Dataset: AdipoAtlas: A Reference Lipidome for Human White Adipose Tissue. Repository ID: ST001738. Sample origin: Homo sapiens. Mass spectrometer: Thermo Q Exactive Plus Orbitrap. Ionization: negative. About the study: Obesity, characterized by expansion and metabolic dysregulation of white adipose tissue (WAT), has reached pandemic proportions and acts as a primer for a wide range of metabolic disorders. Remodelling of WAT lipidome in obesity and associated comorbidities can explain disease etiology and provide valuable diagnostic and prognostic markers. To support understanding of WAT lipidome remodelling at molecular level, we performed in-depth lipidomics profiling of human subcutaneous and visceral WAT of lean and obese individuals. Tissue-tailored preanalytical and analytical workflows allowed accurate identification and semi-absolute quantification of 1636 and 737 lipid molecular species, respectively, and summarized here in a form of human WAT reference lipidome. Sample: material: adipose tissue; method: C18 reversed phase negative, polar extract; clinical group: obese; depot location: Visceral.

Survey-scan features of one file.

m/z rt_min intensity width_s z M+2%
368.889 27.29 1.9e5 120 - -
298.887 27.33 8.2e4 163 - -
181.976 27.40 4.2e4 26 - -
129.976 27.42 3.8e5 198 - -
860.847 27.42 8.0e4 15 1 -
776.814 27.42 6.5e4 8 - -
370.886 27.42 6.1e4 114 - -
588.897 27.43 1.1e6 161 1 5
640.839 27.43 1.1e5 108 - -
263.877 27.43 9.9e4 157 - -
386.939 27.43 6.2e4 197 - -
420.899 27.43 5.8e4 163 - -
395.908 27.43 4.2e4 46 - -
572.851 27.44 1.5e5 113 - -
928.835 27.44 6.0e4 7 - -
656.885 27.45 5.0e5 161 1 7
724.872 27.45 2.7e5 160 1 -
515.896 27.45 8.8e4 64 - -
996.821 27.45 4.3e4 5 - -
333.898 27.46 9.0e4 244 - -
396.891 27.46 4.7e4 104 - -
844.801 27.46 4.4e4 7 - -
718.855 27.47 2.6e5 9 1 -
400.909 27.47 1.4e5 199 - -
402.885 27.47 8.3e4 109 1 60
702.878 27.47 8.0e4 10 - -
740.846 27.47 7.4e4 6 - -
662.842 27.47 5.4e4 7 - -
808.834 27.47 5.0e4 5 - -
468.896 27.48 2.2e5 164 1 -
786.843 27.48 1.5e5 8 - -
332.922 27.48 1.3e5 341 - -
672.859 27.48 1.2e5 8 - -
854.830 27.48 9.9e4 7 - -
792.799 27.48 5.0e4 4 - -
770.865 27.48 5.0e4 6 - -
514.893 27.48 1.0e6 63 - -
582.880 27.48 7.9e5 29 1 -
650.868 27.48 4.9e5 10 1 -
430.928 27.48 3.9e5 9 1 14
566.903 27.48 2.7e5 9 1 9
498.916 27.48 2.6e5 9 1 14
536.884 27.48 2.6e5 158 - -
227.967 27.48 2.1e5 8 1 -
604.871 27.48 1.9e5 159 1 -
634.890 27.48 1.6e5 7 1 -
666.842 27.48 1.2e5 4 - -
458.879 27.48 1.2e5 17 - -
526.866 27.48 9.7e4 9 - -
594.854 27.48 8.6e4 9 - -
734.829 27.48 8.5e4 5 - -
216.937 27.48 7.8e4 164 - -
848.813 27.48 7.0e4 4 - -
401.885 27.48 6.9e4 156 - -
264.934 27.48 6.7e4 38 - -
802.817 27.48 6.0e4 4 - -
363.774 27.48 6.0e4 4 - -
128.959 27.48 5.8e4 13 - -
922.817 27.48 5.6e4 8 - -
506.861 27.48 5.3e4 70 - -
916.800 27.48 4.9e4 5 - -
382.911 27.48 4.6e4 9 - -
288.900 27.48 4.5e4 30 - -
379.931 27.48 4.2e4 26 - -
764.848 27.48 4.1e4 6 - -
294.953 27.49 1.1e6 7 1 15
446.906 27.49 1.1e6 55 1 -
146.961 27.49 5.6e5 5 - -
159.979 27.49 4.8e5 5 1 -
130.983 27.49 3.2e5 6 1 10
114.989 27.49 3.1e5 7 1 14
186.929 27.49 2.4e5 7 - -
322.904 27.49 2.2e5 8 - -
390.892 27.49 1.5e5 19 - -
598.855 27.49 1.5e5 5 - -
352.912 27.49 1.3e5 157 - -
284.924 27.49 7.8e4 53 - -
354.909 27.49 6.3e4 123 - -
476.921 27.49 4.8e4 3 - -
335.896 27.49 4.3e4 127 - -
230.766 27.50 8.3e5 2 - -
254.917 27.50 2.7e5 6 - -
560.886 27.50 2.1e5 4 1 -
530.867 27.50 1.6e5 5 - -
628.873 27.50 1.2e5 4 1 -
588.837 27.50 1.1e5 4 - -
780.826 27.50 1.1e5 4 - -
724.812 27.50 9.5e4 3 - -
148.950 27.50 8.5e4 8 - -
656.824 27.50 8.4e4 4 - -
408.934 27.50 7.5e4 4 - -
696.861 27.50 6.8e4 5 - -
436.884 27.50 6.0e4 2 - -
368.897 27.50 5.7e4 3 - -
860.787 27.50 5.1e4 6 - -
361.776 27.50 5.0e4 3 - -
302.899 27.50 4.8e4 29 - -
854.770 27.50 4.3e4 2 - -
300.910 27.50 4.3e4 4 - -
136.862 27.51 3.8e5 12 - -
138.860 27.51 3.1e5 6 - -
644.851 27.51 3.0e5 4 1 -
492.899 27.51 2.4e5 4 1 16
712.838 27.51 1.8e5 4 - -
452.862 27.51 1.3e5 4 - -
520.849 27.51 1.2e5 3 - -
394.892 27.51 1.2e5 5 - -
300.902 27.51 1.1e5 110 - -
462.880 27.51 1.0e5 6 - -
164.947 27.51 9.3e4 6 - -
718.795 27.51 7.1e4 3 - -
243.956 27.51 4.5e4 5 - -
498.855 27.51 4.4e4 3 - -
175.968 27.51 4.3e4 6 - -
580.857 27.51 4.1e4 3 - -
167.836 27.51 4.1e4 16 - -
576.864 27.52 6.0e5 4 1 -
424.911 27.52 4.0e5 4 1 19
142.896 27.52 2.8e5 3 - -
384.875 27.52 2.0e5 4 - -
774.808 27.52 1.0e5 3 - -
592.838 27.52 1.0e5 4 - -
650.808 27.52 9.2e4 3 - -
690.844 27.52 8.7e4 3 - -
660.825 27.52 7.6e4 5 - -
842.796 27.52 7.2e4 3 - -
566.834 27.52 6.7e4 3 - -
848.753 27.52 5.4e4 2 - -
512.869 27.52 5.3e4 3 - -
916.739 27.52 5.2e4 2 - -
430.867 27.52 5.1e4 3 - -
326.905 27.52 4.2e4 6 - -
508.876 27.53 9.9e5 4 1 -
236.759 27.53 8.4e5 5 - -
356.924 27.53 3.9e5 5 1 13
272.959 27.53 3.4e5 5 1 32
706.821 27.53 2.5e5 3 1 -
316.887 27.53 2.3e5 5 - -
622.856 27.53 1.7e5 3 - -
514.832 27.53 1.7e5 4 - -
238.757 27.53 1.6e5 5 - -
582.820 27.53 1.5e5 4 - -
524.850 27.53 1.4e5 3 - -
712.778 27.53 1.1e5 4 - -
430.860 27.53 9.1e4 4 - -
498.847 27.53 7.9e4 3 - -
166.924 27.53 7.8e4 6 - -
444.881 27.53 6.9e4 5 - -
259.933 27.53 6.1e4 6 - -
560.826 27.53 5.9e4 4 - -
780.765 27.53 5.2e4 3 - -
722.795 27.53 4.8e4 4 - -
910.723 27.53 4.5e4 3 - -
752.814 27.53 4.3e4 4 - -
362.880 27.53 4.2e4 5 - -
638.834 27.54 5.1e5 5 1 -
164.842 27.54 3.9e5 2 - -
248.900 27.54 3.2e5 12 - -
554.869 27.54 2.4e5 4 1 12
446.845 27.54 2.3e5 6 - -
289.937 27.54 2.3e5 5 1 -
644.791 27.54 1.8e5 5 - -
328.665 27.54 1.2e5 8 - -
456.863 27.54 1.2e5 7 - -
654.808 27.54 9.2e4 5 - -
684.827 27.54 9.0e4 5 - -
842.736 27.54 8.2e4 4 - -
362.872 27.54 6.2e4 7 - -
904.766 27.54 4.9e4 3 - -
492.838 27.54 4.8e4 7 - -
570.847 27.55 1.1e6 6 1 -
330.662 27.55 3.1e5 7 - -
332.660 27.55 3.0e5 6 - -
486.882 27.55 3.0e5 6 1 12
334.657 27.55 1.9e5 7 - -
278.907 27.55 9.1e4 5 - -
305.926 27.55 7.3e4 6 - -
336.655 27.55 6.8e4 8 - -
582.759 27.55 6.3e4 4 - -
246.936 27.55 6.0e4 9 - -
560.816 27.55 5.2e4 4 - -
218.982 27.55 4.8e4 10 - -
650.747 27.55 4.4e4 3 - -
390.874 27.55 4.3e4 11 - -
292.929 27.55 4.3e4 7 - -
334.893 27.55 4.2e4 7 - -
134.866 27.55 8.9e5 11 - -
576.803 27.55 3.1e5 6 1 8
378.858 27.55 3.0e5 10 - -
768.792 27.55 1.8e5 5 1 -
174.960 27.55 1.4e5 8 - -
506.852 27.55 1.1e5 9 - -
774.748 27.55 1.1e5 5 - -
836.779 27.55 7.8e4 5 - -
904.706 27.55 7.4e4 6 - -
731.789 27.55 6.1e4 3 - -
492.830 27.55 5.4e4 6 - -
746.797 27.55 5.3e4 5 - -
294.892 27.55 5.1e4 7 - -
644.730 27.55 5.0e4 9 - -
280.905 27.55 5.0e4 6 - -
972.693 27.55 4.8e4 5 - -
1102.650 27.55 4.5e4 4 - -
592.777 27.55 4.4e4 6 - -
814.785 27.55 4.2e4 9 - -
102.902 27.56 5.4e5 37 - -
142.896 27.56 4.4e5 3 - -
700.804 27.56 4.3e5 7 1 -
418.894 27.56 3.4e5 8 1 -
508.815 27.56 3.3e5 9 - -
174.952 27.56 1.7e5 5 - -
616.839 27.56 1.3e5 6 1 18
836.719 27.56 1.0e5 8 - -
548.816 27.56 1.0e5 10 - -
146.892 27.56 8.5e4 35 - -
898.749 27.56 8.4e4 6 - -
174.951 27.56 8.3e4 15 - -
376.894 27.56 7.6e4 10 - -
574.839 27.56 6.9e4 6 - -
636.810 27.56 6.8e4 8 - -
296.882 27.56 6.7e4 8 - -
666.811 27.56 5.3e4 5 - -
716.778 27.56 5.3e4 5 - -
424.843 27.56 5.0e4 8 - -
1034.664 27.56 4.8e4 7 - -
765.783 27.56 4.3e4 4 - -
100.904 27.57 8.5e5 29 - -
206.834 27.57 7.6e5 3 - -
202.798 27.57 2.3e5 7 - -
706.761 27.57 1.8e5 7 - -
144.895 27.57 1.8e5 56 - -
586.821 27.57 1.2e5 6 - -
548.852 27.57 1.2e5 7 - -
221.025 27.57 8.8e4 20 - -
514.772 27.57 7.2e4 5 - -
418.858 27.57 5.6e4 47 - -
384.814 27.57 5.3e4 10 - -
204.796 27.57 5.2e4 13 - -
663.802 27.57 5.1e4 7 - -
402.917 27.57 4.5e4 4 - -
150.954 27.57 4.3e4 16 - -
172.873 27.58 6.0e5 3 - -
322.887 27.58 9.8e4 11 - -
697.796 27.58 6.5e4 5 - -
598.823 27.58 5.0e4 6 - -
388.875 27.58 4.9e4 5 - -
763.778 27.58 4.3e4 8 - -
294.885 27.59 2.0e5 9 - -
830.762 27.59 1.8e5 7 - -
321.904 27.59 1.3e5 11 - -
187.839 27.59 1.3e5 12 - -
144.893 27.59 1.2e5 55 - -
768.731 27.59 1.1e5 8 - -
518.833 27.59 9.1e4 9 - -
189.838 27.59 8.9e4 12 - -
396.863 27.59 6.7e4 8 - -
568.822 27.59 6.0e4 7 - -
616.743 27.59 5.6e4 11 - -
550.814 27.59 5.1e4 10 - -
420.892 27.59 4.7e4 8 - -
177.952 27.59 4.6e4 11 - -
632.817 27.60 8.5e5 8 1 -
206.972 27.60 5.7e5 6 - -
189.008 27.60 3.8e5 11 - -
308.907 27.60 3.5e5 10 - -
340.691 27.60 1.9e5 19 - -
110.943 27.60 1.6e5 3 - -
130.966 27.60 1.2e5 12 - -
294.703 27.60 1.2e5 13 - -
300.697 27.60 9.3e4 15 - -
246.788 27.60 8.7e4 8 - -
960.720 27.60 7.6e4 7 - -
123.902 27.60 6.3e4 13 - -
648.791 27.60 5.1e4 8 - -
157.875 27.60 5.1e4 10 - -
304.906 27.60 4.3e4 8 - -
324.882 27.60 4.2e4 9 - -
680.772 27.60 4.2e4 9 - -
766.767 27.60 4.2e4 7 - -
178.949 27.61 6.0e5 12 1 -
242.793 27.61 5.0e5 15 - -
240.795 27.61 4.3e5 16 - -
244.790 27.61 2.7e5 16 - -
762.775 27.61 2.6e5 7 - -
298.699 27.61 2.3e5 14 - -
638.773 27.61 2.1e5 9 - -
570.786 27.61 2.1e5 8 - -
342.689 27.61 1.9e5 13 - -
438.864 27.61 1.6e5 8 - -
338.693 27.61 1.0e5 12 - -
898.689 27.61 9.6e4 7 - -
674.754 27.61 6.3e4 8 - -
966.676 27.61 5.8e4 8 - -
1022.691 27.61 4.7e4 6 - -
142.896 27.61 4.2e5 3 - -
310.870 27.61 4.2e5 12 - -
296.701 27.61 2.7e5 10 - -
168.837 27.61 1.7e5 19 - -
612.784 27.61 1.2e5 10 - -
344.686 27.61 1.1e5 8 - -
678.774 27.61 9.3e4 9 - -
212.827 27.61 8.7e4 21 - -
118.966 27.61 8.6e4 12 - -
870.702 27.61 4.7e4 5 - -
564.830 27.62 6.9e5 8 1 -
694.788 27.62 2.2e5 7 1 -
480.828 27.62 1.7e5 12 - -
629.808 27.62 4.7e4 5 - -
243.856 27.62 4.1e4 11 - -
218.861 27.63 5.5e5 5 - -
226.918 27.63 2.6e5 9 - -
174.960 27.63 1.5e5 7 - -
892.733 27.63 1.2e5 7 1 -
824.745 27.63 1.1e5 7 1 -
700.744 27.63 8.8e4 7 - -
486.785 27.63 6.4e4 16 - -
808.732 27.63 4.7e4 7 - -
314.900 27.63 4.6e4 11 - -
192.929 27.63 4.6e4 12 - -
420.796 27.63 4.4e4 12 - -
174.880 27.63 4.3e4 17 - -
440.828 27.64 2.7e5 9 - -
610.786 27.64 2.4e5 10 1 -
176.952 27.64 1.8e5 11 - -
458.838 27.64 1.7e5 10 - -
672.757 27.64 1.4e5 7 1 -
254.819 27.64 1.1e5 21 - -
740.744 27.64 1.1e5 7 - -
482.826 27.64 9.1e4 11 - -
312.903 27.64 8.0e4 13 - -
323.884 27.64 6.0e4 10 - -
182.946 27.64 5.9e4 11 - -
830.701 27.64 5.8e4 6 - -
452.844 27.64 5.7e4 10 - -
588.796 27.64 5.7e4 6 - -
717.754 27.64 4.6e4 7 - -
802.714 27.64 4.5e4 7 - -
530.821 27.64 4.3e4 10 - -
412.841 27.65 5.7e5 10 1 46
166.839 27.65 5.2e5 18 - -
542.799 27.65 3.5e5 8 1 50
210.829 27.65 3.5e5 18 - -
252.822 27.65 2.8e5 21 - -
174.952 27.65 1.8e5 9 - -
199.866 27.65 1.3e5 15 - -
197.868 27.65 1.3e5 15 - -
587.797 27.65 9.2e4 10 - -
528.822 27.65 6.1e4 10 - -
368.851 27.65 5.6e4 9 - -
1028.647 27.65 4.7e4 7 - -
548.755 27.65 4.7e4 10 - -
208.832 27.66 1.1e6 20 - -
328.880 27.66 5.2e5 10 1 54
250.824 27.66 2.8e5 20 - -
166.841 27.66 2.4e5 22 - -
180.912 27.66 2.0e5 29 - -
460.835 27.66 1.1e5 8 - -
526.826 27.66 9.3e4 10 - -
462.834 27.66 7.3e4 9 - -
656.784 27.66 5.5e4 10 - -
320.848 27.66 5.2e4 12 - -
594.813 27.66 4.8e4 12 - -
657.782 27.66 4.7e4 9 - -
155.876 27.67 2.0e5 15 - -
202.798 27.67 2.0e5 19 - -
332.876 27.67 1.9e5 10 - -
210.884 27.67 8.7e4 61 - -
742.742 27.67 5.5e4 8 - -
153.878 27.68 2.3e5 14 - -
284.881 27.68 1.7e5 19 - -
202.918 27.68 1.3e5 10 - -
436.807 27.68 1.1e5 9 - -
438.805 27.68 8.9e4 10 - -
128.866 27.68 5.8e4 16 - -
589.795 27.68 4.1e4 9 - -
142.896 27.68 3.9e5 5 - -
198.922 27.68 3.1e5 13 - -
114.938 27.68 1.6e5 10 - -
655.784 27.68 9.7e4 10 - -
418.798 27.68 8.2e4 11 - -
318.851 27.68 4.3e4 12 - -
154.933 27.69 4.1e5 13 - -
110.943 27.69 3.6e5 11 - -
156.929 27.69 2.5e5 10 1 66
112.940 27.69 2.1e5 11 - -
222.899 27.69 7.9e4 10 - -
396.868 27.69 7.9e4 12 - -
126.867 27.69 7.5e4 14 - -
459.836 27.69 5.1e4 11 - -
352.847 27.69 4.6e4 8 - -
218.861 27.70 8.6e5 2 - -
260.852 27.70 2.0e5 14 - -
262.851 27.70 1.8e5 16 - -
200.919 27.70 1.6e5 13 - -
527.824 27.70 8.8e4 14 - -
440.803 27.70 6.7e4 9 - -
212.882 27.70 4.2e4 42 - -
132.879 27.71 3.0e5 16 - -
593.814 27.71 1.0e5 22 - -
549.793 27.71 8.0e4 8 - -
